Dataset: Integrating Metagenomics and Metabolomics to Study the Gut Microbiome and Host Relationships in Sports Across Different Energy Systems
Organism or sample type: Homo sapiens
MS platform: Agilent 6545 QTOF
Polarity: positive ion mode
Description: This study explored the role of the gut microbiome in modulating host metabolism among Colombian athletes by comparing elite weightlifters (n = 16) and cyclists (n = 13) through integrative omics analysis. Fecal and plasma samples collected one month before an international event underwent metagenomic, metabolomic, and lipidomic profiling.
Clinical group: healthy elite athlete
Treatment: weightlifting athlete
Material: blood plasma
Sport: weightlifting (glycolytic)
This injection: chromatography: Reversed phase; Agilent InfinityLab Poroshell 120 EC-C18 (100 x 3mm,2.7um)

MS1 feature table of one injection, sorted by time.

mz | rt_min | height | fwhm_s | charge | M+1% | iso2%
357.278 | 8.54 | 6.5e3 | 4 | - | - | -
981.394 | 8.54 | 5.8e3 | 5 | 3 | 186 | -
1079.429 | 8.54 | 4.2e3 | 6 | - | - | -
1079.304 | 8.54 | 3.5e3 | 8 | 2 | 73 | -
883.757 | 8.54 | 3.3e3 | 8 | - | - | -
1063.297 | 8.54 | 2.3e3 | 5 | - | - | -
959.490 | 8.54 | 2.2e3 | 7 | - | - | -
884.052 | 8.54 | 2.0e3 | 17 | - | - | -
987.844 | 8.54 | 1.5e3 | 10 | 3 | 116 | -
1079.927 | 8.54 | 1.4e3 | 9 | - | - | -
959.716 | 8.56 | 3.2e3 | 6 | - | - | -
959.830 | 8.56 | 1.5e3 | 8 | - | - | -
1079.938 | 8.56 | 1.4e3 | 8 | - | - | -
887.652 | 8.57 | 4.7e3 | 6 | - | - | -
986.565 | 8.57 | 2.3e3 | 7 | - | - | -
988.724 | 8.57 | 1.8e3 | 8 | - | - | -
1093.726 | 8.57 | 1.5e3 | 9 | 3 | 144 | -
583.256 | 8.59 | 6.7e3 | 4 | 1 | 47 | -
986.728 | 8.59 | 5.1e3 | 6 | - | - | -
887.552 | 8.59 | 4.7e3 | 8 | - | - | -
887.856 | 8.59 | 4.2e3 | 7 | - | - | -
980.337 | 8.59 | 4.0e3 | 6 | - | - | -
971.721 | 8.59 | 3.7e3 | 8 | 3 | 174 | -
887.450 | 8.59 | 3.2e3 | 10 | 2 | 111 | -
986.117 | 8.59 | 2.6e3 | 8 | - | - | -
1093.608 | 8.59 | 2.1e3 | 8 | 3 | 212 | -
1093.487 | 8.59 | 1.9e3 | 9 | 3 | 276 | -
888.156 | 8.59 | 1.5e3 | 7 | - | - | -
1021.649 | 8.59 | 1.5e3 | 11 | - | - | -
888.053 | 8.59 | 1.5e3 | 8 | - | - | -
988.831 | 8.59 | 1.4e3 | 7 | - | - | -
985.652 | 8.59 | 1.3e3 | 14 | - | - | -
1092.926 | 8.61 | 6.0e3 | 11 | 2 | 176 | -
81.938 | 8.61 | 5.1e3 | 26 | - | - | -
881.553 | 8.61 | 3.1e3 | 10 | 1 | 88 | -
971.611 | 8.61 | 3.0e3 | 10 | 3 | 129 | -
977.832 | 8.61 | 2.4e3 | 8 | - | - | -
887.245 | 8.61 | 2.1e3 | 10 | 2 | 152 | -
944.470 | 8.61 | 1.9e3 | 8 | - | - | -
1080.545 | 8.61 | 1.7e3 | 10 | 2 | 80 | -
983.830 | 8.61 | 1.6e3 | 9 | 3 | 152 | -
991.935 | 8.61 | 1.6e3 | 9 | - | - | -
544.273 | 8.61 | 1.4e3 | 10 | - | - | -
80.940 | 8.61 | 1.3e3 | 5 | - | - | -
881.652 | 8.62 | 6.4e3 | 8 | 1 | 33 | -
982.169 | 8.62 | 4.9e3 | 12 | - | - | -
702.341 | 8.62 | 3.6e3 | 9 | 1 | 48 | -
982.279 | 8.62 | 3.3e3 | 14 | 3 | 114 | -
982.388 | 8.62 | 3.3e3 | 11 | 3 | 89 | -
882.003 | 8.62 | 3.2e3 | 9 | - | - | -
985.492 | 8.62 | 3.2e3 | 8 | 3 | 278 | -
1050.413 | 8.62 | 3.0e3 | 9 | - | - | -
984.049 | 8.62 | 3.0e3 | 7 | 3 | 93 | -
985.382 | 8.62 | 2.9e3 | 9 | 3 | 218 | -
978.054 | 8.62 | 2.6e3 | 7 | - | - | -
147.077 | 8.62 | 2.6e3 | 6 | - | - | -
1071.548 | 8.62 | 2.5e3 | 6 | - | - | -
87.924 | 8.62 | 2.3e3 | 9 | - | - | -
981.170 | 8.62 | 2.1e3 | 11 | - | - | -
977.946 | 8.62 | 2.1e3 | 6 | - | - | -
968.724 | 8.62 | 1.9e3 | 8 | - | - | -
801.868 | 8.62 | 1.9e3 | 5 | - | - | -
1099.685 | 8.62 | 1.7e3 | 9 | - | - | -
984.002 | 8.62 | 1.7e3 | 9 | 2 | 150 | -
968.051 | 8.62 | 1.6e3 | 8 | - | - | -
815.426 | 8.62 | 1.6e3 | 11 | - | - | -
968.609 | 8.62 | 1.5e3 | 10 | - | - | -
801.778 | 8.62 | 1.5e3 | 10 | - | - | -
884.251 | 8.62 | 1.5e3 | 14 | - | - | -
998.066 | 8.62 | 1.3e3 | 12 | - | - | -
1021.389 | 8.62 | 1.2e3 | 7 | - | - | -
882.354 | 8.64 | 6.8e3 | 8 | - | - | -
416.215 | 8.64 | 6.7e3 | 8 | 1 | 32 | -
1000.509 | 8.64 | 5.6e3 | 8 | - | - | -
1000.391 | 8.64 | 4.9e3 | 4 | - | - | -
985.604 | 8.64 | 4.8e3 | 8 | - | - | -
882.455 | 8.64 | 4.8e3 | 9 | - | - | -
979.277 | 8.64 | 4.2e3 | 8 | - | - | -
1089.187 | 8.64 | 4.0e3 | 7 | - | - | -
887.348 | 8.64 | 3.4e3 | 8 | - | - | -
965.885 | 8.64 | 3.1e3 | 9 | - | - | -
971.491 | 8.64 | 3.0e3 | 10 | 3 | 176 | -
1000.262 | 8.64 | 2.7e3 | 7 | - | - | -
984.260 | 8.64 | 2.7e3 | 8 | 1 | 47 | -
1092.669 | 8.64 | 2.6e3 | 11 | - | - | -
971.869 | 8.64 | 2.6e3 | 5 | - | - | -
968.279 | 8.64 | 2.4e3 | 9 | - | - | -
288.156 | 8.64 | 2.4e3 | 9 | - | - | -
1014.521 | 8.64 | 2.2e3 | 10 | - | - | -
1083.926 | 8.64 | 2.2e3 | 12 | - | - | -
982.492 | 8.64 | 2.1e3 | 6 | 3 | 94 | -
1084.052 | 8.64 | 2.0e3 | 9 | - | - | -
869.548 | 8.64 | 1.9e3 | 8 | - | - | -
1050.035 | 8.64 | 1.7e3 | 11 | 2 | 94 | -
1021.775 | 8.64 | 1.7e3 | 9 | - | - | -
1000.010 | 8.64 | 1.7e3 | 10 | - | - | -
884.152 | 8.64 | 1.7e3 | 14 | - | - | -
1000.281 | 8.64 | 1.7e3 | 8 | 3 | 199 | -
971.993 | 8.64 | 1.7e3 | 7 | - | - | -
471.271 | 8.64 | 1.7e3 | 5 | - | - | -
983.603 | 8.64 | 1.7e3 | 5 | 1 | 49 | -
985.888 | 8.64 | 1.6e3 | 12 | - | - | -
887.146 | 8.64 | 1.6e3 | 13 | - | - | -
1089.257 | 8.64 | 1.6e3 | 11 | - | - | -
1096.048 | 8.64 | 1.6e3 | 8 | - | - | -
963.611 | 8.64 | 1.5e3 | 7 | - | - | -
643.791 | 8.64 | 1.4e3 | 10 | - | - | -
816.422 | 8.64 | 1.4e3 | 6 | - | - | -
1047.912 | 8.64 | 1.4e3 | 8 | - | - | -
802.048 | 8.64 | 1.3e3 | 6 | - | - | -
1089.854 | 8.64 | 1.3e3 | 15 | - | - | -
869.146 | 8.66 | 4.8e3 | 6 | - | - | -
965.161 | 8.66 | 4.7e3 | 8 | 2 | 86 | -
1092.798 | 8.66 | 4.3e3 | 9 | - | - | -
869.046 | 8.66 | 4.0e3 | 7 | - | - | -
1085.552 | 8.66 | 3.1e3 | 9 | - | - | -
965.440 | 8.66 | 3.1e3 | 7 | 3 | 122 | -
1014.265 | 8.66 | 3.0e3 | 9 | 2 | 68 | -
868.947 | 8.66 | 3.0e3 | 9 | 2 | 88 | -
1088.926 | 8.66 | 2.9e3 | 8 | 2 | 107 | -
1014.395 | 8.66 | 2.8e3 | 9 | - | - | -
1088.799 | 8.66 | 2.7e3 | 11 | 2 | 133 | -
868.845 | 8.66 | 2.5e3 | 7 | 2 | 87 | -
1000.141 | 8.66 | 2.5e3 | 5 | - | - | -
1050.289 | 8.66 | 2.2e3 | 9 | - | - | -
1083.801 | 8.66 | 2.1e3 | 9 | 2 | 90 | -
968.167 | 8.66 | 2.1e3 | 9 | 3 | 125 | -
248.124 | 8.66 | 2.0e3 | 9 | - | - | -
1000.843 | 8.66 | 2.0e3 | 8 | - | - | -
1088.556 | 8.66 | 1.6e3 | 19 | 2 | 169 | -
1050.663 | 8.66 | 1.5e3 | 7 | - | - | -
988.614 | 8.66 | 1.4e3 | 19 | - | - | -
1090.798 | 8.66 | 1.3e3 | 4 | - | - | -
1049.909 | 8.66 | 1.3e3 | 12 | - | - | -
633.256 | 8.67 | 4.8e3 | 4 | 1 | 34 | -
869.247 | 8.67 | 4.7e3 | 7 | - | - | -
1073.298 | 8.67 | 3.5e3 | 12 | - | - | -
982.500 | 8.67 | 3.4e3 | 8 | - | - | -
1073.925 | 8.67 | 2.7e3 | 11 | - | - | -
980.726 | 8.67 | 2.6e3 | 14 | - | - | -
1000.730 | 8.67 | 2.0e3 | 9 | - | - | -
1083.677 | 8.67 | 2.0e3 | 9 | 2 | 120 | -
968.393 | 8.67 | 1.8e3 | 9 | - | - | -
1089.123 | 8.67 | 1.8e3 | 11 | - | - | -
977.721 | 8.67 | 1.8e3 | 10 | - | - | -
994.175 | 8.67 | 1.7e3 | 6 | - | - | -
1089.690 | 8.67 | 1.7e3 | 13 | - | - | -
954.715 | 8.67 | 1.6e3 | 8 | - | - | -
966.214 | 8.67 | 1.3e3 | 9 | - | - | -
1086.613 | 8.69 | 5.9e3 | 9 | - | - | -
1073.549 | 8.69 | 5.4e3 | 8 | - | - | -
1073.424 | 8.69 | 4.9e3 | 8 | - | - | -
1086.733 | 8.69 | 4.3e3 | 5 | - | - | -
1073.173 | 8.69 | 2.3e3 | 11 | 1 | 93 | -
983.942 | 8.69 | 1.8e3 | 10 | - | - | -
971.374 | 8.69 | 1.7e3 | 8 | - | - | -
1074.051 | 8.69 | 1.5e3 | 13 | - | - | -
355.263 | 8.71 | 7.5e3 | 3 | - | - | -
980.006 | 8.71 | 5.7e3 | 8 | - | - | -
1073.673 | 8.71 | 5.4e3 | 8 | - | - | -
106.086 | 8.71 | 4.6e3 | 4 | - | - | -
431.277 | 8.71 | 2.9e3 | 4 | - | - | -
538.351 | 8.71 | 2.7e3 | 8 | - | - | -
1050.161 | 8.71 | 2.2e3 | 10 | - | - | -
954.490 | 8.71 | 2.1e3 | 12 | - | - | -
1085.572 | 8.71 | 1.4e3 | 7 | - | - | -
994.386 | 8.71 | 1.3e3 | 10 | - | - | -
980.113 | 8.72 | 4.0e3 | 12 | - | - | -
1073.799 | 8.72 | 3.9e3 | 9 | - | - | -
954.267 | 8.72 | 2.0e3 | 8 | 3 | 102 | -
980.224 | 8.74 | 3.9e3 | 16 | - | - | -
244.264 | 8.74 | 1.7e3 | 12 | - | - | -
236.238 | 8.76 | 3.2e3 | 5 | - | - | -
994.501 | 8.76 | 1.4e3 | 10 | - | - | -
70.942 | 8.77 | 2.3e3 | 8 | - | - | -
966.611 | 8.79 | 5.5e3 | 9 | - | - | -
966.723 | 8.79 | 4.0e3 | 10 | - | - | -
1087.873 | 8.79 | 1.8e3 | 11 | 3 | 104 | -
497.200 | 8.79 | 1.2e3 | 10 | - | - | -
1087.366 | 8.81 | 5.1e3 | 7 | 3 | 274 | -
966.389 | 8.81 | 5.0e3 | 8 | - | - | -
121.040 | 8.81 | 3.3e3 | 5 | - | - | -
93.034 | 8.81 | 3.3e3 | 4 | - | - | -
967.061 | 8.81 | 2.1e3 | 11 | - | - | -
1088.182 | 8.81 | 2.0e3 | 18 | - | - | -
1094.049 | 8.81 | 1.9e3 | 16 | - | - | -
952.381 | 8.81 | 1.8e3 | 10 | - | - | -
1094.302 | 8.81 | 1.7e3 | 11 | - | - | -
1094.181 | 8.81 | 1.5e3 | 10 | - | - | -
1090.177 | 8.81 | 1.4e3 | 10 | 2 | 69 | -
1090.049 | 8.81 | 1.3e3 | 21 | 2 | 91 | -
245.078 | 8.81 | 1.2e3 | 5 | - | - | -
966.500 | 8.82 | 4.1e3 | 10 | 3 | 97 | -
966.946 | 8.82 | 3.0e3 | 9 | - | - | -
1070.802 | 8.82 | 1.7e3 | 14 | - | - | -
1071.364 | 8.82 | 1.5e3 | 12 | - | - | -
1071.054 | 8.84 | 7.2e3 | 8 | 2 | 77 | -
1071.180 | 8.84 | 6.8e3 | 10 | - | - | -
1070.927 | 8.84 | 4.3e3 | 9 | 2 | 187 | -
149.058 | 8.84 | 2.3e3 | 12 | - | - | -
